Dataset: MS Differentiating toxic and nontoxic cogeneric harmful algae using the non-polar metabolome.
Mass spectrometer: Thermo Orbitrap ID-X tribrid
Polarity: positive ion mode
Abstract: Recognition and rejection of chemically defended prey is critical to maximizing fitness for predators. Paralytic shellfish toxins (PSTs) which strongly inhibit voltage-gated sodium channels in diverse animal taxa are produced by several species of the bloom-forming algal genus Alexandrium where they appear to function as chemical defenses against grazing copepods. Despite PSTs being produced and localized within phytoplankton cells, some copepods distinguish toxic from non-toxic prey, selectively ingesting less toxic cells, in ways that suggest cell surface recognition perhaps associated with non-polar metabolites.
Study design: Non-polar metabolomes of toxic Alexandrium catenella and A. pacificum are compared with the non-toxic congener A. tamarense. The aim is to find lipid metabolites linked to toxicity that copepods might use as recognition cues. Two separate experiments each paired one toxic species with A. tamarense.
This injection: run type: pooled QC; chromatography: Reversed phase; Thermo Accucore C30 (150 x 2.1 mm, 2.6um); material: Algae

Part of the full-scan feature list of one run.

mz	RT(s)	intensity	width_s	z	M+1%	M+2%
1129.956	339	2.9e6	4	1	73	33
998.667	339	5.8e5	5	-	-	-
588.499	340	6.2e5	18	1	42	-
1497.170	340	6.2e5	3	1	78	41
871.786	340	6.1e5	8	1	71	-
549.488	340	2.3e6	4	1	45	-
1151.016	340	1.3e6	3	1	75	24
1048.000	340	7.9e5	4	1	71	23
994.713	340	6.4e5	10	-	-	-
315.232	340	5.7e5	13	1	23	-
526.567	341	1.4e6	6	-	-	-
1042.792	341	6.6e5	6	1	86	-
583.633	341	1.8e6	5	1	34	-
832.606	341	1.4e6	5	1	43	16
920.697	341	6.8e5	7	1	49	-
1056.276	342	1.0e6	4	1	81	72
962.011	342	1.0e6	6	1	78	25
1069.982	342	6.2e5	6	1	88	-
507.525	343	2.2e6	4	1	46	5
715.527	343	2.0e6	4	1	44	10
738.603	343	8.8e5	4	1	49	-
503.491	343	6.6e5	7	1	40	-
1205.987	343	5.9e5	3	1	99	30
554.598	343	5.9e5	7	1	41	-
634.541	343	4.2e6	5	1	42	8
1249.377	343	4.0e6	4	1	83	54
988.724	343	2.6e6	5	1	69	24
665.512	343	2.6e6	4	1	45	11
594.630	343	1.3e6	3	1	40	-
608.645	343	7.4e5	3	1	48	-
1064.707	343	6.1e5	4	1	81	-
693.614	343	5.7e5	5	1	45	-
1225.300	343	5.6e5	3	1	108	104
1248.376	344	3.1e6	4	-	-	-
733.609	344	2.8e6	8	1	40	14
755.591	344	1.5e6	3	1	54	13
1247.356	344	1.5e6	4	1	85	79
1016.755	344	1.1e6	6	1	76	27
639.496	344	1.0e6	6	1	49	17
849.517	344	2.8e6	5	1	63	18
1058.802	344	2.1e6	5	1	76	26
1072.817	344	1.6e6	4	1	66	29
778.667	344	1.0e6	4	1	46	15
1420.049	344	7.7e5	4	1	98	57
643.530	344	5.4e5	3	1	52	-
688.588	345	7.8e5	4	1	47	15
820.714	345	6.5e5	5	1	70	-
907.522	345	4.4e6	6	1	76	22
936.622	345	7.4e5	4	1	59	21
912.692	345	5.7e5	6	1	62	-
766.577	346	2.5e6	7	1	54	20
924.729	346	1.6e6	6	1	66	20
982.771	346	5.8e5	4	1	61	26
1040.669	346	4.6e6	5	1	84	29
938.541	346	3.5e6	4	-	-	-
1878.089	346	9.7e5	4	1	140	-
961.530	347	2.2e6	5	1	74	25
707.593	347	5.5e5	7	1	61	-
1038.739	347	3.9e6	4	1	72	26
686.572	347	2.1e6	4	1	51	10
1108.817	348	4.5e6	4	1	78	31
1122.833	348	3.1e6	4	1	79	29
1066.770	348	2.6e6	4	1	70	27
1043.695	348	1.0e6	4	1	62	24
566.551	349	1.0e6	5	1	41	-
644.561	350	4.4e6	5	1	43	10
672.593	350	2.2e6	5	1	45	13
649.517	350	2.1e6	6	1	51	15
762.217	351	1.2e6	4	1	33	7
568.530	352	1.8e6	6	1	35	6
523.472	352	1.4e6	5	1	34	-
785.233	352	1.2e6	4	1	50	29
786.253	352	1.2e6	4	1	44	30
540.499	352	7.5e5	5	1	32	-
984.606	352	1.1e6	4	1	69	19
545.454	352	6.4e5	6	1	36	-
615.496	353	3.2e6	4	1	41	9
1208.003	353	1.1e6	4	1	90	39
575.503	353	6.6e5	4	1	35	-
436.342	355	1.4e6	48	-	-	-
636.556	356	1.3e6	5	1	44	11
1084.307	356	5.8e5	4	1	100	-
1083.287	357	9.4e5	6	1	95	73
762.603	358	9.2e5	4	1	51	17
972.786	359	1.6e6	4	1	62	20
916.724	359	1.2e6	5	1	66	19
958.771	360	2.6e6	4	1	57	22
888.693	360	1.4e6	4	1	59	16
893.648	360	6.5e5	5	1	63	21
660.556	361	9.7e5	6	1	48	11
629.551	362	1.1e6	5	1	49	-
951.584	362	6.0e5	5	1	66	18
1056.276	363	2.1e6	8	1	93	77
1084.839	364	1.0e6	4	1	71	26
982.771	364	7.5e5	6	1	64	20
413.266	364	7.3e5	24	-	-	-
1022.802	365	3.3e6	6	1	75	24
943.663	365	1.3e6	6	1	63	18
614.514	365	6.6e5	5	-	-	-
642.546	365	6.0e5	12	1	49	-
938.708	365	3.3e6	6	1	61	18
966.739	365	2.8e6	6	1	64	21
610.541	367	8.5e5	7	1	43	-
1110.833	367	5.9e5	4	1	66	23
1280.075	368	1.1e6	4	1	89	41
590.548	368	7.7e5	4	1	43	-
832.607	370	1.0e6	6	1	59	15
918.682	370	9.2e5	13	1	64	-
946.713	370	6.6e5	14	1	67	-
820.607	371	6.8e5	5	1	42	-
610.625	371	1.2e6	5	1	38	13
1404.913	371	6.8e5	5	1	104	46
565.567	372	4.5e6	5	1	36	6
666.687	372	3.0e6	5	1	47	10
652.672	372	2.9e6	6	1	44	9
966.572	372	2.6e6	6	-	-	-
970.580	372	2.0e6	4	1	40	9
989.561	372	1.2e6	5	1	77	19
907.522	372	9.1e5	4	1	60	15
1071.701	372	5.4e5	5	1	30	-
636.556	372	1.3e6	4	1	45	11
952.724	372	8.3e5	6	1	58	19
980.755	372	7.5e5	6	1	58	-
830.687	373	8.4e5	5	1	57	15
844.703	373	5.6e5	6	1	65	-
760.609	373	6.7e5	5	1	51	62
957.679	373	6.4e5	5	1	61	15
910.713	374	1.7e6	6	1	62	19
1323.396	375	2.3e6	4	1	85	70
1322.395	375	1.7e6	4	-	-	-
1321.375	376	1.3e6	4	1	88	90
1066.722	376	6.9e5	4	1	81	22
1060.818	377	9.9e5	5	1	64	22
990.739	377	6.2e5	6	1	92	-
1074.833	377	6.2e5	5	1	67	34
1018.771	378	5.5e5	5	1	69	22
925.488	378	2.0e6	4	1	72	37
1046.744	378	6.3e5	18	1	73	-
959.493	379	1.3e6	5	1	78	43
712.588	379	1.3e6	5	1	48	-
810.625	379	9.7e5	4	1	58	-
1030.603	379	7.0e5	4	1	73	32
838.656	379	5.9e5	4	1	50	-
965.480	379	5.8e5	5	1	72	46
998.802	380	1.5e6	4	1	67	21
880.703	380	1.2e6	5	1	51	20
894.718	380	7.5e5	4	1	61	19
908.755	380	3.1e6	4	1	56	17
691.527	380	2.9e6	6	1	46	14
984.786	380	2.2e6	5	1	71	21
922.771	380	2.0e6	4	1	60	20
838.677	380	1.8e6	4	1	60	22
914.708	380	1.5e6	5	1	73	-
714.603	380	1.4e6	6	1	55	12
866.708	380	1.4e6	4	1	67	16
942.739	380	1.2e6	5	1	60	18
644.561	381	1.8e6	4	1	51	10
900.729	381	1.2e6	4	1	72	20
900.672	381	5.6e5	7	1	59	-
906.718	381	5.6e5	8	-	-	-
843.632	381	5.5e5	5	1	53	-
1025.821	381	6.6e5	4	-	-	-
1008.786	382	1.8e6	4	1	63	-
938.708	382	1.4e6	4	1	61	-
1022.802	382	1.0e6	4	1	74	-
966.739	382	8.5e5	5	1	71	-
660.556	382	1.0e6	6	-	-	-
747.625	382	9.7e5	6	1	44	14
480.514	382	7.4e5	5	1	42	-
1034.802	383	1.2e6	5	1	79	26
964.724	383	1.0e6	6	1	63	-
1048.818	383	7.9e5	4	1	74	26
479.392	383	6.9e5	46	-	-	-
992.755	383	5.5e5	4	1	71	-
1166.787	383	6.6e5	4	1	84	42
906.661	384	3.0e6	4	1	68	21
883.585	384	1.5e6	4	1	60	17
672.593	384	8.2e5	7	1	45	16
948.708	384	8.0e5	3	1	66	23
1068.700	385	1.9e6	4	1	69	24
866.630	385	7.8e5	4	1	57	23
989.561	385	7.6e5	4	1	57	19
1054.684	385	2.0e6	4	1	79	30
966.572	385	9.8e5	6	-	-	-
970.580	385	7.9e5	3	1	48	-
911.745	385	5.8e5	4	1	62	21
1092.738	386	2.4e6	4	1	58	21
1070.823	386	1.1e6	4	1	65	34
1022.744	386	5.9e5	14	1	64	22
1157.306	386	5.6e5	8	1	108	76
852.692	386	9.1e5	5	1	68	18
762.709	386	7.8e5	4	1	64	-
857.648	386	6.2e5	4	1	69	-
880.724	386	5.7e5	4	1	61	-
854.630	387	9.0e5	6	1	60	24
883.664	387	7.8e5	3	1	49	-
1160.003	387	3.9e6	3	1	78	32
859.252	387	3.1e6	4	1	72	52
675.604	387	2.3e6	4	1	51	11
860.272	387	1.8e6	3	1	63	37
697.586	387	1.4e6	4	1	51	-
872.698	387	1.3e6	5	1	50	16
723.601	387	1.2e6	3	1	41	23
878.708	387	1.1e6	3	1	42	-
920.698	387	1.0e6	18	1	59	-
1094.754	387	8.6e5	3	1	72	20
800.604	387	7.4e5	3	1	60	-
788.724	387	6.9e5	4	1	46	-
720.662	387	6.4e5	4	1	54	-
746.677	387	6.1e5	4	1	57	-
701.619	388	2.9e6	3	1	51	10
371.316	388	1.4e6	28	1	25	-
960.786	388	1.1e6	4	1	59	-
1155.047	388	6.9e5	3	1	91	42
586.541	388	3.9e6	4	1	36	8
890.708	388	1.7e6	3	1	55	-
551.503	388	1.0e6	4	1	35	-
1066.755	388	5.7e5	4	1	74	35
1181.063	389	1.9e6	3	1	93	35
313.274	389	8.9e5	4	1	32	-
640.588	389	7.2e5	3	1	50	-
577.519	389	3.4e6	3	1	34	9
922.714	389	2.7e6	9	1	65	27
1207.078	389	2.6e6	3	1	82	36
916.724	389	9.9e5	5	-	-	-
878.687	389	9.5e5	8	-	-	-
896.698	389	8.8e5	6	1	76	-
564.644	389	7.8e5	3	1	37	-
1104.063	389	7.5e5	3	1	79	36
685.499	389	7.2e5	5	1	43	-
595.530	389	5.6e5	3	-	-	-
610.661	390	3.2e6	4	1	41	7
743.559	390	2.6e6	4	1	48	16
940.723	390	2.4e6	4	1	61	-
1010.802	390	1.3e6	4	1	50	23
542.514	390	9.4e5	4	1	39	-
525.488	390	8.7e5	4	1	38	-
339.289	390	8.2e5	4	1	24	-
1024.817	390	7.9e5	4	1	70	-
1159.327	390	6.9e5	4	1	67	54
1338.081	390	6.5e5	3	1	84	29
975.748	390	6.2e5	12	-	-	-
800.604	390	5.7e5	2	-	-	-
570.546	390	5.5e5	3	-	-	-
902.687	391	1.3e6	9	1	60	-
643.527	391	1.1e6	3	1	53	-
1238.049	391	9.7e5	3	1	100	49
638.572	392	3.5e6	4	1	45	9
535.556	392	1.2e6	4	1	46	-
648.593	392	9.9e5	4	1	37	-
622.661	392	7.3e5	4	1	45	-
895.621	392	1.9e6	4	1	70	24
903.564	392	1.3e6	4	1	72	19
919.701	392	1.3e6	3	-	-	-
864.693	392	9.5e5	7	1	68	-
934.770	392	9.4e5	3	1	61	-
856.703	392	8.2e5	4	1	51	-
769.574	392	7.5e5	3	1	69	-
736.609	392	6.9e5	5	1	64	-
949.789	392	5.9e5	3	-	-	-
662.572	393	2.6e6	4	1	49	12
1254.866	393	1.6e6	4	1	68	47
918.698	393	1.3e6	4	-	-	-
1396.414	393	1.3e6	3	-	-	-
1438.461	393	5.6e5	3	1	91	-
948.786	393	5.5e5	5	-	-	-
792.650	393	5.4e5	3	1	40	-
876.672	393	1.1e6	16	-	-	-
1397.415	394	1.9e6	3	1	109	69
1395.393	394	1.5e6	3	1	114	105
840.671	394	9.4e5	4	1	66	-
1372.832	394	8.9e5	4	1	61	35
978.776	394	7.3e5	4	1	42	-
1116.771	394	4.7e6	3	1	78	25
950.723	394	2.9e6	3	1	64	16
964.739	394	1.7e6	3	1	74	-
826.713	394	1.5e6	4	1	49	11
892.645	394	1.3e6	3	1	63	22
1355.806	394	9.3e5	4	1	78	32
907.656	394	9.1e5	3	1	37	-
1070.328	394	7.6e5	3	1	85	63
762.625	394	6.3e5	6	1	55	-
885.601	395	3.6e6	4	1	60	22
868.645	395	1.5e6	3	1	73	23
726.640	395	1.1e6	4	1	54	-
852.671	395	8.5e5	4	1	39	-
932.695	395	7.1e5	3	1	53	-
675.604	395	6.4e5	3	1	47	-
703.564	396	1.0e6	4	1	64	-
1012.818	396	5.5e5	8	-	-	-
804.614	396	3.9e6	3	1	55	20
856.645	396	7.2e5	4	1	73	32
1000.817	397	3.7e6	3	1	70	23
944.755	397	2.2e6	3	1	49	18
921.679	397	1.3e6	4	1	55	19
652.624	397	7.6e5	4	1	46	-
977.684	397	6.3e5	7	1	66	-
807.593	397	5.7e5	4	2	90	-
551.503	398	2.3e6	4	1	48	-
568.530	398	2.1e6	4	1	41	-
638.608	398	1.6e6	4	1	53	-
1194.785	398	1.6e6	4	1	74	28
928.760	398	1.5e6	3	1	71	-
596.561	398	1.5e6	4	1	35	-
748.567	398	8.5e5	6	1	65	-
573.485	398	7.0e5	3	1	36	-
886.713	398	2.6e6	4	1	60	18
971.695	398	2.5e6	3	1	54	22
798.640	399	2.8e6	4	1	60	17
1020.786	399	1.7e6	3	1	59	-
1369.821	399	1.6e6	3	1	81	25
1386.848	399	1.4e6	3	1	78	42
822.682	399	1.3e6	3	1	46	17
854.687	399	9.0e5	6	1	72	-
997.710	399	8.8e5	3	1	62	-
903.563	399	8.0e5	5	-	-	-
1250.917	399	7.9e5	4	1	100	33
688.609	399	5.5e5	4	-	-	-
1403.874	399	5.4e5	3	1	87	-
1076.849	399	4.0e6	3	1	72	24
948.765	399	5.5e5	4	-	-	-
972.729	400	3.3e6	10	1	64	19
906.718	400	1.9e6	9	-	-	-
946.713	400	1.6e6	16	1	74	-
1582.138	400	1.5e6	3	1	99	55
899.717	400	8.3e5	8	-	-	-
1144.802	400	7.3e5	4	1	74	26
877.675	400	7.0e5	17	-	-	-
906.776	400	6.8e5	4	1	68	-
1092.771	400	6.4e5	3	1	69	-
1148.870	400	6.1e5	3	1	70	-
921.701	400	6.0e5	4	-	-	-
878.687	401	3.5e6	7	1	59	-
904.703	401	3.2e6	12	1	56	-
956.734	401	2.1e6	10	1	58	20
1099.709	401	1.6e6	4	1	69	23
1599.084	401	1.2e6	3	1	96	45
862.713	401	7.8e5	3	1	70	-
688.588	401	7.6e5	4	1	62	-
618.525	401	7.3e5	4	1	39	-
942.739	401	6.3e5	10	1	78	-
974.781	401	6.1e5	5	1	87	-
818.630	401	5.7e5	4	1	68	-
1120.769	401	1.4e6	4	1	80	-
598.577	401	1.4e6	3	1	49	-
858.661	401	9.1e5	3	-	-	-
928.702	401	8.8e5	9	1	66	-
900.708	401	6.3e5	3	1	70	-
1205.314	402	4.7e6	5	1	81	49
1204.314	402	3.7e6	6	-	-	-
934.692	402	3.3e6	3	1	56	17
910.692	402	2.2e6	3	1	79	-
976.739	402	2.1e6	4	1	70	-
911.616	402	1.8e6	3	1	71	-
933.270	402	1.5e6	2	1	82	50
990.755	402	1.4e6	3	1	79	-
898.713	402	1.1e6	9	-	-	-
1513.481	402	1.1e6	2	1	94	71
806.687	402	8.8e5	3	1	65	-
1470.413	402	8.0e5	2	1	97	-
740.640	402	7.6e5	4	1	52	-
1470.433	402	6.8e5	2	1	131	-
934.291	402	6.7e5	3	1	82	-
842.630	402	5.9e5	4	1	67	-
1512.480	402	5.6e5	2	-	-	-
952.739	402	2.4e6	3	1	57	-
948.729	402	2.1e6	9	1	76	-
894.661	402	2.1e6	3	1	77	22
887.616	402	1.5e6	3	-	-	-
967.758	402	1.1e6	3	-	-	-
994.723	402	7.8e5	3	1	90	34
766.656	402	6.0e5	3	1	58	66
806.630	403	2.7e6	3	1	58	14
800.604	403	1.5e6	3	-	-	-
954.718	403	1.1e6	6	1	65	-
742.598	403	8.9e5	4	1	43	-
764.575	403	7.3e5	13	-	-	-
856.645	403	1.0e6	6	1	59	-
1138.834	403	8.8e5	3	1	92	-
974.673	403	7.5e5	4	1	63	-
782.645	404	1.2e6	6	1	65	-
1026.776	404	8.3e5	4	1	94	-
1272.838	404	7.0e5	2	1	70	-
1800.301	404	6.6e5	5	1	71	-
986.765	404	6.0e5	3	1	58	-
593.598	404	4.0e6	3	1	36	-
694.719	404	1.9e6	4	1	53	-
1761.403	404	1.6e6	3	1	135	72
1787.418	404	1.2e6	3	1	111	66
1289.864	404	1.1e6	4	1	57	32
173.449	404	9.3e5	6	-	-	-
664.588	404	9.2e5	3	-	-	-
920.752	404	9.0e5	4	1	61	-
873.701	404	7.8e5	9	-	-	-
969.759	404	6.9e5	8	-	-	-
909.552	404	6.3e5	2	-	-	-
1145.348	404	5.5e5	4	1	92	91
950.802	405	3.1e6	4	1	57	26
1118.787	405	3.0e6	3	1	78	22
680.703	405	2.7e6	4	1	41	12
